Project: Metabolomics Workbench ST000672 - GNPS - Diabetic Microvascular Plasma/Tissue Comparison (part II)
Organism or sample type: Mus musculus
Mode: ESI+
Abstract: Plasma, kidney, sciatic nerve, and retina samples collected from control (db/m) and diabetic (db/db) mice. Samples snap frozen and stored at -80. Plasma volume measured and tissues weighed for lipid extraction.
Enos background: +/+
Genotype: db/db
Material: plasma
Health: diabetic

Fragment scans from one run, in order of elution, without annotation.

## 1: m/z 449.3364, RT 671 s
-----
449.3334|100
288.7046|7
102.1301|7
88.1148|5
59.0626|37
-----

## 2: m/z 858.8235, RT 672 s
-----
858.8121|100
841.8034|5
798.6279|1
763.5065|2
738.5751|3
585.5613|6
563.5771|12
561.5620|20
559.5496|15
557.5268|3
535.5492|2
370.3622|1
263.2418|1
-----

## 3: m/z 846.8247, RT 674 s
-----
846.8252|100
759.5635|3
575.5752|3
575.5093|5
573.5580|46
573.4901|5
549.5602|69
549.4933|3
547.5422|11
545.5246|7
-----

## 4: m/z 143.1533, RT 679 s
-----
143.1551|100
125.1029|1
102.0919|1
101.1087|11
84.0832|5
59.0640|11
-----

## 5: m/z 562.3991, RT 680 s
-----
562.3997|100
502.2174|7
132.1406|1
102.1281|7
88.1128|23
-----

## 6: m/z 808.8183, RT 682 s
-----
808.8149|56
749.5093|35
625.5192|26
535.5461|100
184.0725|19
-----

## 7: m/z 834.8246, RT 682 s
-----
834.8262|100
563.5723|7
561.5585|81
535.5465|59
533.5306|6
184.0736|10
-----

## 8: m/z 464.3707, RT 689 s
-----
464.3738|100
447.1026|12
431.0923|6
429.0931|10
404.0638|4
381.1837|4
343.0106|7
341.0309|5
149.0306|4
102.1294|17
88.1139|21
74.0979|78
-----

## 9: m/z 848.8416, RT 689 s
-----
848.8411|100
831.8212|4
603.5401|5
577.5856|3
577.5156|10
575.5753|69
575.5034|44
563.5743|4
561.5679|3
551.5013|18
549.5609|66
549.4886|21
547.5419|10
-----

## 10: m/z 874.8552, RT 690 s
-----
857.7589|13
787.6034|6
603.5311|12
601.5948|9
601.5186|95
577.5930|63
577.5172|74
575.5750|32
575.5013|100
573.5625|16
-----

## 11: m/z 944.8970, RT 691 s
-----
944.8917|100
927.8751|17
673.6536|3
671.6344|7
649.6466|4
647.6345|60
645.6152|39
643.6042|11
621.6171|10
617.5895|3
603.5352|3
601.5193|11
-----

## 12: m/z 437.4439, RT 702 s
-----
420.3183|5
402.3517|8
395.1978|10
392.2811|46
377.2394|52
377.1978|47
350.3471|12
350.2126|21
336.1928|9
149.0241|15
103.1314|4
102.1294|12
89.1181|6
88.1138|100
-----

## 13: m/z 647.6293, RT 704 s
-----
647.6332|100
363.3580|1
257.1052|1
155.1811|1
57.0731|1
-----

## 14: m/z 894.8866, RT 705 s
-----
894.8819|62
877.8439|7
809.5832|4
649.6474|8
621.6180|100
593.5868|30
579.5344|12
551.5023|6
-----

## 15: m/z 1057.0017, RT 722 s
-----
1056.9885|100
1039.9591|4
797.7377|1
785.7456|1
783.7216|11
759.7204|17
757.7068|4
755.6905|1
673.6133|1
603.5344|2
601.5209|2
589.5250|1
575.5036|10
561.4846|1
-----

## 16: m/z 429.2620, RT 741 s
-----
385.0611|17
383.3330|57
371.1723|44
368.9814|59
368.9181|57
346.1378|23
342.1967|29
341.0166|26
325.0032|19
165.0911|52
103.1323|37
102.1287|100
89.1165|26
88.1143|86
-----

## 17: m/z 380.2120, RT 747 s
-----
345.2678|6
339.1610|8
320.0648|6
319.9476|8
319.8840|12
301.8682|6
297.1639|8
279.0953|60
260.9587|8
259.9427|27
251.0462|6
201.0491|11
102.1286|100
88.1142|18
-----

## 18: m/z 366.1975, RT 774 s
-----
366.1999|33
279.0933|100
201.0465|13
88.1128|47
-----

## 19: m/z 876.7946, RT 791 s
-----
876.7973|100
859.7705|3
603.5350|28
602.5232|2
579.5326|6
578.5208|2
577.5195|44
576.5070|2
575.5045|5
-----

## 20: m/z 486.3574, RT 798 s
-----
486.3552|100
269.1030|4
102.1307|3
88.1132|28
59.0662|2
-----

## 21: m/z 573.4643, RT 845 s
-----
573.4647|100
556.4360|2
513.2487|2
513.1979|5
453.1802|7
415.2782|3
88.1130|1
59.0629|16
-----

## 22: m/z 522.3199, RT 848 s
-----
522.3221|22
325.1154|7
132.1391|100
86.0979|4
-----

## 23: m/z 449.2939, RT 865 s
-----
449.2905|100
59.0634|84
-----

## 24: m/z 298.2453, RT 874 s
-----
298.2480|74
281.2100|9
281.1766|9
281.1591|11
281.1287|12
238.1514|8
211.1614|24
197.1284|25
197.0936|15
143.1161|8
127.0867|12
102.1288|100
88.1142|27
84.0821|8
-----

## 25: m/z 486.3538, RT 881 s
-----
486.3560|100
469.4227|6
433.1237|2
426.0419|7
404.3245|2
403.2283|3
401.2458|3
401.2206|3
399.2489|8
277.2164|2
269.1035|2
132.1383|4
102.1298|4
88.1138|39
-----

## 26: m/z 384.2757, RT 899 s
-----
384.2731|100
323.9964|5
323.9111|20
311.1901|6
302.2049|6
297.2228|10
288.9358|15
255.1241|31
227.1257|8
193.0855|8
165.0867|4
163.1121|6
102.1288|13
88.1134|35
-----

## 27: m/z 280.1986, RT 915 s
-----
280.2023|55
238.1559|23
220.0926|16
220.0576|17
202.0492|26
201.0472|15
160.0360|35
160.0000|26
159.0332|46
158.9953|31
150.0269|42
149.0233|38
99.9790|25
98.9762|100
-----

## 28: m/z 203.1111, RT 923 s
-----
203.1087|54
162.0139|16
161.9769|12
161.0679|12
143.0547|94
143.0370|16
143.0193|23
128.0604|12
102.1273|43
102.0927|27
101.9501|43
101.0093|91
83.0002|100
60.0458|10
-----

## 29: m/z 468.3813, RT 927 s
-----
468.3882|100
451.3631|22
408.2045|2
381.2147|3
283.1764|50
177.1125|4
133.0867|8
89.0628|6
88.1140|4
-----

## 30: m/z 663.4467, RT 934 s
-----
663.4537|100
607.3934|28
576.4194|11
562.4003|6
551.3289|22
525.9047|1
495.2644|26
439.2091|9
383.1465|3
102.1274|2
-----

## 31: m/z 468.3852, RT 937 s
-----
468.3902|100
451.3666|15
415.3172|2
408.2140|2
408.1917|2
408.1075|2
385.1836|2
283.1749|39
260.0114|3
177.1114|5
133.0863|6
102.1287|2
89.0614|4
88.1140|6
-----

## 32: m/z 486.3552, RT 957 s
-----
486.3554|100
322.0005|3
102.1292|2
88.1138|29
59.0644|1
-----

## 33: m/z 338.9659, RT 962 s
-----
320.9420|33
279.0608|17
279.0365|10
278.9382|10
278.9037|31
256.9678|100
252.1698|10
219.0527|30
219.0179|15
158.9959|23
102.1293|44
100.1137|6
98.9766|14
88.1136|10
-----

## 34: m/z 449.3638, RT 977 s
-----
102.1289|4
59.0633|100
-----

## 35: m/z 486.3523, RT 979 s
-----
486.3557|100
426.1494|4
425.9518|4
423.2488|2
413.2558|2
401.1092|5
399.2358|3
366.0020|3
354.0831|6
280.9661|3
269.1043|5
261.9471|3
88.1135|29
59.0634|2
-----

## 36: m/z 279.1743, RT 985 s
-----
219.0906|15
219.0543|20
201.0470|20
159.0331|60
158.9967|46
149.0236|41
98.9764|100
88.1134|9
-----

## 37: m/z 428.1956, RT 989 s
-----
367.9758|5
367.9572|7
367.9401|4
367.8778|5
345.9881|5
338.8541|8
323.9548|11
307.9613|5
299.1518|6
271.1552|13
238.9755|5
102.1286|100
88.1138|67
-----

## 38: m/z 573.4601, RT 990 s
-----
573.4686|100
513.2859|6
513.2488|4
513.2239|2
490.2648|6
455.2206|4
453.1847|10
415.2919|3
415.2746|3
413.2734|5
356.2913|3
89.0672|3
88.1142|2
59.0631|19
-----

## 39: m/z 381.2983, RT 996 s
-----
381.2984|100
362.9999|2
321.0240|2
321.0043|2
320.9527|13
280.1976|4
280.0970|10
279.0964|2
261.0270|3
260.9582|22
259.9404|3
103.1321|6
102.1273|11
88.1142|10
-----

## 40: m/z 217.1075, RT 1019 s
-----
217.1047|100
175.9868|5
158.0129|20
157.0185|24
155.0715|3
98.9761|65
54.9882|4
-----

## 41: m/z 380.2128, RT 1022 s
-----
380.2167|82
363.3098|5
319.9979|14
319.9654|7
319.8792|14
301.8743|9
279.0928|80
260.9649|6
259.9388|54
251.0470|5
214.9531|7
201.0506|9
102.1291|100
88.1148|15
-----

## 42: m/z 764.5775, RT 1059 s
-----
764.5714|100
579.5350|33
102.1289|11
-----

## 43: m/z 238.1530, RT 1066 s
-----
238.1539|77
221.1564|13
196.1422|19
196.1139|7
196.1039|6
193.1645|5
160.0360|5
160.0054|4
154.0985|8
154.0607|4
99.9806|4
98.9771|12
88.1135|100
84.0827|11
-----

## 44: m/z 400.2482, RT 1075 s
-----
400.2535|62
383.2757|17
339.9745|6
271.1566|16
88.1134|100
74.0959|4
-----

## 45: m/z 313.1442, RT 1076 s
-----
313.1464|60
296.1867|4
205.0857|32
149.0240|100
91.0556|66
-----

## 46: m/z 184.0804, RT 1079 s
-----
184.0823|65
143.0558|68
143.0179|8
125.1055|8
124.0262|53
101.1095|59
101.0676|7
101.0225|7
101.0105|52
84.0872|14
84.0819|6
82.9984|100
-----

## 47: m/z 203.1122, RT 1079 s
-----
203.1130|34
185.0788|12
143.0553|84
143.0206|40
102.9593|4
101.9714|5
101.0085|100
100.9740|4
82.9997|98
61.9283|4
-----

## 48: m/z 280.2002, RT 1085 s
-----
280.2031|33
263.1531|10
238.1597|14
220.0943|14
220.0571|19
202.0487|18
201.0468|12
160.0360|40
159.9988|28
159.0326|45
158.9965|45
149.0219|10
99.9793|29
98.9765|100
-----

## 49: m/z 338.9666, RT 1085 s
-----
338.9679|100
279.0690|8
279.0413|8
278.8524|8
256.9648|87
256.1664|10
219.0524|16
219.0155|29
216.9896|11
216.9491|15
174.9382|19
172.9414|13
158.9989|48
98.9748|26
-----

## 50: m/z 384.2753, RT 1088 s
-----
384.2773|100
367.2637|14
340.0046|19
323.9763|17
297.2260|17
288.9318|18
255.1220|37
217.9731|13
175.9154|20
157.9109|21
112.9260|10
100.1145|10
88.1140|20
73.0319|10
-----

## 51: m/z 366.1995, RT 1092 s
-----
366.1989|36
331.9551|6
314.9306|6
282.1821|6
279.0926|100
223.1083|9
201.0449|9
88.1134|38
-----

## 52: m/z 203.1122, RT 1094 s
-----
203.1131|43
143.0564|100
143.0312|9
143.0206|16
101.0086|61
84.0032|5
83.0002|75
-----

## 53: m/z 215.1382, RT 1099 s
-----
215.1351|59
198.1316|19
196.9437|23
173.1270|42
172.9456|14
154.9792|87
154.9321|46
131.9643|15
131.0804|19
113.9515|100
113.0325|11
112.9223|37
98.9762|20
69.9629|14
-----

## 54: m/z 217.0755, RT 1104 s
-----
217.0759|9
175.9855|4
173.0802|9
159.0300|5
158.0146|15
157.0177|56
114.9203|5
111.0421|4
98.9762|100
54.9884|8
-----

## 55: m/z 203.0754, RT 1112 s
-----
203.0732|7
161.0654|8
143.0556|99
143.0204|12
101.0095|69
82.9992|100
-----

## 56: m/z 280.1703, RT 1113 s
-----
238.1551|15
220.0949|14
220.0585|17
220.0224|6
202.0507|19
201.0465|6
160.0365|35
159.9989|26
159.0337|37
158.9971|32
150.0267|10
149.0221|7
99.9797|28
98.9768|100
-----

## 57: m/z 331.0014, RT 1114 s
-----
331.0046|100
314.1499|69
312.9763|8
312.9135|10
254.9897|18
252.9968|29
205.0881|8
176.9881|32
174.9926|7
150.0309|17
149.0250|33
98.9847|68
92.0577|8
91.0572|24
-----

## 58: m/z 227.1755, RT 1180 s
-----
209.1590|21
185.0951|24
168.1008|42
167.1564|9
144.1541|41
143.1532|40
140.1169|8
126.0932|100
123.0859|20
108.0846|15
106.9666|22
102.1287|25
84.0791|13
84.0468|29
-----
